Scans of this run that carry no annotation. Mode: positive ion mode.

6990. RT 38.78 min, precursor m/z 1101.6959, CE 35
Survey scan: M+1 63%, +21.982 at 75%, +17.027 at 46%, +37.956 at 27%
strong (>30%): 665.240
medium (5-30%): 339.235 485.337 486.319 607.280 647.222 891.296 1043.382 1083.516
weak (<5%): 372.191 391.212 504.219 514.225 598.309 632.323 637.287 859.386 892.317 970.397 988.521

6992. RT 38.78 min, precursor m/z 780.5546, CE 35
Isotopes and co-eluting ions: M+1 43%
strong (>30%): 518.792 697.372 698.027
medium (5-30%): 269.043 492.469 500.243 502.199 518.143 520.454 540.272 550.344 582.319 600.931 619.898 623.256 682.413 710.124 721.484 722.779 734.691 749.372 756.865 762.645
weak (<5%): 437.299 441.516

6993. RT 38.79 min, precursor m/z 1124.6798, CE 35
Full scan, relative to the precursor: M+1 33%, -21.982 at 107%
strong (>30%): 1065.526 1066.547
medium (5-30%): 994.450 995.582 1038.654 1067.509 1105.556 1106.531
weak (<5%): 863.430 864.478 1037.557 1062.591 1095.509 1096.620

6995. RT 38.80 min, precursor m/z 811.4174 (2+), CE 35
strong (>30%): 679.690 680.472 736.557
medium (5-30%): 666.049 722.629 727.588 737.441 787.866 788.471 793.162 1065.364 1066.386 1164.499 1165.484 1221.467 1222.475
weak (<5%): 308.248 421.281 538.085 666.874 723.472 728.497 794.009 994.490 995.456 1166.586 1223.490

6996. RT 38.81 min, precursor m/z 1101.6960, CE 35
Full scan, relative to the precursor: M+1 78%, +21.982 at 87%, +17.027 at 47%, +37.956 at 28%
strong (>30%): 665.227
medium (5-30%): 339.223 485.266 486.147 607.262 647.328 892.336 1043.471 1083.548
weak (<5%): 357.266 372.229 391.269 504.335 514.323 536.324 598.329 619.373 632.211 745.239 834.195 891.175 970.451 988.491 1042.768

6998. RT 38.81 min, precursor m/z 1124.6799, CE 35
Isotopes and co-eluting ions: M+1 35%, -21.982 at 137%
strong (>30%): 1065.533 1066.532
medium (5-30%): 994.556 995.580 1038.587 1105.540 1106.570
weak (<5%): 863.357 864.436 898.489 949.669 1037.618 1062.635 1067.556 1095.496 1096.631

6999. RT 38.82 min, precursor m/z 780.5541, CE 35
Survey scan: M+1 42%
strong (>30%): 500.441 502.372 518.318 697.334
medium (5-30%): 350.106 403.816 407.144 422.032 432.233 436.472 444.430 452.453 520.130 584.223 597.300 640.406 668.049 681.797 698.350 721.427 756.864 762.315 763.261
weak (<5%): 441.685 548.241 593.007

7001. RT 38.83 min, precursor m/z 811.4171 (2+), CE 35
strong (>30%): 666.076 680.082 736.275 736.936
medium (5-30%): 667.055 680.975 722.616 723.576 727.505 728.313 737.901 787.866 788.580 793.139 793.988 994.401 1065.335 1066.463 1164.460 1165.474 1166.433 1221.474 1222.434
weak (<5%): 308.247 421.277 439.178 456.310 538.116 555.442 671.313 672.117 995.399 1067.453 1147.519 1223.524

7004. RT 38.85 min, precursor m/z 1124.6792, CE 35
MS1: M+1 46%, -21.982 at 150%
strong (>30%): 1065.551 1066.568
medium (5-30%): 994.518 995.549 1038.596 1105.582 1106.568
weak (<5%): 863.507 864.571 898.508 948.520 949.601 1037.593 1067.645 1095.512 1096.568

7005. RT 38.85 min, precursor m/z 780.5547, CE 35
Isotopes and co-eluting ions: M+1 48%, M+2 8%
strong (>30%): 500.114 518.076 520.050 697.388
medium (5-30%): 362.346 397.396 432.324 441.283 500.756 520.946 549.322 577.698 597.803 601.523 621.381 680.201 698.151 727.393 761.587 762.305 763.408
weak (<5%): 655.367

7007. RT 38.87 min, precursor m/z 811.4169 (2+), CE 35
strong (>30%): 680.051 736.568
medium (5-30%): 666.076 667.002 680.918 722.597 723.492 728.052 737.441 787.721 788.468 793.167 1065.386 1066.437 1164.408 1165.465 1166.566 1221.585 1222.527
weak (<5%): 308.178 727.428 780.491 794.092 994.382 995.393 1223.448

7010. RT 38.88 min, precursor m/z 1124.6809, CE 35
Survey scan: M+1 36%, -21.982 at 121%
strong (>30%): 1066.566
medium (5-30%): 995.549 1038.579 1065.699 1067.483 1105.761 1106.624
weak (<5%): 864.488 994.821 1037.841 1062.718 1096.909

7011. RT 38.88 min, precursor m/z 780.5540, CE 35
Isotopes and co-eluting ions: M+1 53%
strong (>30%): 518.205 520.443 597.502 660.358 682.319 697.496
medium (5-30%): 312.166 334.655 425.518 436.334 441.253 475.070 497.746 500.531 502.004 609.183 639.349 728.306 739.221 761.756 762.889

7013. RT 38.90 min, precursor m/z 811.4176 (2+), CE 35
strong (>30%): 680.065 736.576
medium (5-30%): 666.098 680.934 722.575 727.697 737.460 788.101 793.150 994.375 1065.311 1066.382 1164.487 1165.469 1221.492 1222.515
weak (<5%): 308.199 456.213 666.943 671.654 723.514 728.537 780.116 788.881 793.993 995.470 1166.553 1223.522

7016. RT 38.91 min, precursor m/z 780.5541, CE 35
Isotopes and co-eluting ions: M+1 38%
strong (>30%): 452.333 500.271 502.354 518.403 520.356 697.338 698.203
medium (5-30%): 319.158 334.327 378.252 379.077 396.435 425.442 451.324 539.439 583.401 667.421 679.404 680.222 708.671 721.266 759.043 762.553 763.635

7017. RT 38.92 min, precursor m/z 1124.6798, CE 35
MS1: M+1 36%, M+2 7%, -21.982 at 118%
strong (>30%): 1065.497 1066.562
medium (5-30%): 994.489 995.547 1037.529 1038.550 1105.554 1106.583
weak (<5%): 863.431 864.438 898.490 899.507 949.620 1067.636 1095.544 1096.571

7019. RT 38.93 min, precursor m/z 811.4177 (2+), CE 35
strong (>30%): 679.730 680.450 736.590
medium (5-30%): 665.820 666.456 722.645 737.430 787.726 788.495 793.121 1065.408 1066.456 1164.469 1165.472 1221.494 1222.540
weak (<5%): 308.165 456.079 538.231 671.164 681.396 723.384 727.597 728.594 794.045 994.327 995.360 1166.442 1223.504

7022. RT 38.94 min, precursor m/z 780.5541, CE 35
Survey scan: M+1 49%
strong (>30%): 500.497 502.188 697.411
medium (5-30%): 352.435 419.396 425.410 435.512 518.146 518.775 520.347 680.390 698.427 706.902 762.407 763.438
weak (<5%): 444.088 634.824

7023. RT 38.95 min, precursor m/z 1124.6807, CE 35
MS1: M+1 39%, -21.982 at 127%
strong (>30%): 1065.540 1066.570
medium (5-30%): 995.532 1105.584 1106.528
weak (<5%): 863.430 864.441 949.604 994.526 1037.548 1038.540 1067.656 1096.542

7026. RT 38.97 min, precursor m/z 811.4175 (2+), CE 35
strong (>30%): 680.095 736.617
medium (5-30%): 666.108 666.896 680.994 722.341 722.975 727.551 728.534 737.452 787.816 788.482 793.185 793.986 1065.473 1066.494 1164.458 1165.478 1166.549 1221.501 1222.468
weak (<5%): 308.230 456.204 671.230 671.892 994.421 995.453 1137.698 1223.461

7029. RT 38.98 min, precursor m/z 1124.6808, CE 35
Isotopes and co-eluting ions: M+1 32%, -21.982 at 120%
strong (>30%): 1065.616 1066.558
medium (5-30%): 994.551 995.567 1038.604 1105.571 1106.559
weak (<5%): 863.491 864.567 949.672 1037.748 1067.524 1095.470 1096.483

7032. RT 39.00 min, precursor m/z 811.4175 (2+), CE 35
strong (>30%): 666.109 679.766 680.414 736.232 736.951
medium (5-30%): 722.663 723.528 727.661 788.075 793.134 793.944 994.402 1065.443 1066.398 1164.403 1165.442 1166.532 1221.465 1222.454
weak (<5%): 308.202 421.362 439.247 456.257 538.304 609.383 657.998 666.922 671.520 681.292 728.483 737.872 788.890 995.357 1067.538 1136.588 1223.444

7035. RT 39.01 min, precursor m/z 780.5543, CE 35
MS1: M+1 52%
strong (>30%): 455.306 500.286 502.462 680.478 697.442
medium (5-30%): 379.412 392.964 449.360 492.516 496.361 518.458 520.520 562.221 565.054 597.559 598.198 655.207 664.603 666.688 721.463 722.367 730.702 763.416

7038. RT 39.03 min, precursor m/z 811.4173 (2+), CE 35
strong (>30%): 680.018 736.576
medium (5-30%): 666.075 680.851 722.298 723.069 727.698 737.446 787.751 788.509 793.061 994.387 1065.344 1066.412 1164.448 1165.484 1221.501 1222.480
weak (<5%): 308.180 666.911 793.957 995.341 1166.522 1223.484

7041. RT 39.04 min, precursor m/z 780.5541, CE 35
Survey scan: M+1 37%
strong (>30%): 491.970 500.282 502.559 518.326 520.258 595.533 697.287
medium (5-30%): 269.283 284.702 319.383 425.799 430.860 501.885 549.180 598.420 680.687 682.605 688.856 698.507 722.591 745.660 758.050 763.309
weak (<5%): 332.362 376.961 597.700

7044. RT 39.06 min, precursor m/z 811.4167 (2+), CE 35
strong (>30%): 680.020 736.566
medium (5-30%): 665.811 666.567 680.886 722.610 727.678 737.445 787.764 788.489 793.059 794.051 994.349 1065.406 1066.383 1164.485 1165.480 1221.434 1222.464
weak (<5%): 308.230 671.240 723.385 728.439 995.389 1166.614 1223.483

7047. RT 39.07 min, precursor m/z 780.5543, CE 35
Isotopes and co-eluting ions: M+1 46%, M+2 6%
strong (>30%): 500.400 502.481 518.362 697.486
medium (5-30%): 357.246 371.002 379.307 380.352 466.277 520.333 521.257 570.235 586.343 587.787 595.765 597.112 647.458 695.205 736.518 762.362 763.153
weak (<5%): 440.840 464.691 680.349 698.771

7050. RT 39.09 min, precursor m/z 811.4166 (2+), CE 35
strong (>30%): 680.067 736.550
medium (5-30%): 665.789 666.486 681.007 722.346 722.996 727.691 737.380 787.755 788.465 793.138 1065.365 1066.531 1164.479 1165.462 1166.479 1221.547 1222.531
weak (<5%): 308.209 456.207 657.649 671.110 728.447 793.972 994.409 995.361 1223.488

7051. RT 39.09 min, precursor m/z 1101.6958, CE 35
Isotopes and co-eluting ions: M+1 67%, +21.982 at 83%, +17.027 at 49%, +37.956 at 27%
strong (>30%): 665.246
medium (5-30%): 339.198 485.249 486.286 607.274 647.293 892.275 1043.414 1083.545
weak (<5%): 372.281 391.271 504.197 514.239 536.215 598.402 632.286 637.211 744.971 834.324 859.373 891.374 970.469

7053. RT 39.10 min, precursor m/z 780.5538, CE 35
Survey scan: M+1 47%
strong (>30%): 502.496 518.315 553.640 697.258 698.684 762.884
medium (5-30%): 285.069 321.036 357.298 424.259 497.221 500.245 520.365 541.311 555.257 595.480 597.338 598.257 613.673 644.169 713.981 717.266
weak (<5%): 549.208

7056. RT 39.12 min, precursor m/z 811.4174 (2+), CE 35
strong (>30%): 679.774 680.538 736.584
medium (5-30%): 666.052 722.626 727.516 737.444 788.054 793.581 994.326 1065.479 1066.420 1164.527 1165.511 1221.464 1222.526
weak (<5%): 308.223 538.356 657.207 666.987 713.665 723.563 728.288 788.769 792.768 995.408 1166.500

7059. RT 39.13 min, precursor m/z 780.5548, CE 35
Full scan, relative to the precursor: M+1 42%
strong (>30%): 321.180 500.482 502.427 518.423 520.386 553.679 697.438
medium (5-30%): 353.241 443.256 475.472 524.464 541.536 548.998 568.251 572.166 595.472 597.609 606.263 624.402 664.422 725.693 729.011 763.587
weak (<5%): 603.985 652.426 679.604 715.044

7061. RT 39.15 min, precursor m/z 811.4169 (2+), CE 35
strong (>30%): 679.771 680.433 736.594
medium (5-30%): 665.732 666.460 722.610 727.656 728.446 737.445 787.782 788.465 793.455 1065.396 1164.458 1165.454 1166.422 1221.439 1222.542
weak (<5%): 308.327 658.060 723.440 792.729 794.160 994.316 995.356 1066.410 1067.336 1223.478

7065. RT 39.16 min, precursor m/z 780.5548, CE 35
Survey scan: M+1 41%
strong (>30%): 500.370 502.451 553.844 697.373
medium (5-30%): 230.986 354.002 437.191 444.142 454.154 463.800 518.434 520.220 597.555 680.611 682.551 694.545 717.196
weak (<5%): 326.792 467.512 521.286 549.298 567.391 706.525 752.457 755.577

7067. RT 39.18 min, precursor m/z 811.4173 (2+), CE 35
strong (>30%): 680.063 736.553
medium (5-30%): 666.069 680.980 722.652 728.104 737.460 788.039 793.176 1065.388 1066.399 1164.497 1165.473 1221.449 1222.487
weak (<5%): 308.226 666.889 671.272 723.453 727.328 788.907 793.901 994.283 1166.517 1223.526

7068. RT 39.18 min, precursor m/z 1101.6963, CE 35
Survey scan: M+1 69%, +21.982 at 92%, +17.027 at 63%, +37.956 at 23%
strong (>30%): 665.202
medium (5-30%): 339.071 485.243 486.152 607.358 647.256 892.315 970.374 1043.379 1083.541
weak (<5%): 372.110 391.164 504.328 514.136 535.499 598.391 632.240 637.352 833.927 873.550 891.378 988.272

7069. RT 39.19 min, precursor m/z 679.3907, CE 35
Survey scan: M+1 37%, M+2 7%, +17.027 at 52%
strong (>30%): 361.998 513.423 561.771 623.954 660.221 660.928 663.120
medium (5-30%): 380.180 396.314 481.163 493.828 511.557 517.347 519.182 539.169 551.422 566.202 619.333 666.099

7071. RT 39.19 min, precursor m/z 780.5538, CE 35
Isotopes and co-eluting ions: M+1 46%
strong (>30%): 500.373 502.498 697.336
medium (5-30%): 327.341 394.139 454.972 464.541 492.122 518.294 520.306 531.486 541.792 576.977 579.674 597.502 618.148 620.402 639.643 647.509 662.315 666.401 680.408 688.556 717.172 754.437 762.501
weak (<5%): 320.893 679.384

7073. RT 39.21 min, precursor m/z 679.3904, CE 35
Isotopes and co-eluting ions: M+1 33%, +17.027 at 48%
strong (>30%): 627.077 665.806
medium (5-30%): 239.967 374.088 433.343 494.812 496.124 538.268 566.400 567.553 608.274 618.181 635.373 650.846 661.458 662.290
weak (<5%): 211.227 545.116

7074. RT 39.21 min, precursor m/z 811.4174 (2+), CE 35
strong (>30%): 666.043 679.732 680.442 736.263 736.915 1164.542
medium (5-30%): 666.864 722.598 723.459 727.696 737.912 788.074 788.895 792.915 793.534 994.327 1065.453 1066.489 1165.453 1166.510 1221.378 1222.498 1223.482
weak (<5%): 308.159 421.254 439.176 538.114 671.101 681.389 713.939 780.405 794.426 995.471 1136.387 1147.530 1163.913

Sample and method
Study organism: Spinacia oleracea
MS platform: LTQ-FT (Thermo Fisher Scientific)
This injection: tissue: leaf; organism: Spinacia oleracea; cultivar: Wasesaradaakari; treatment: no film
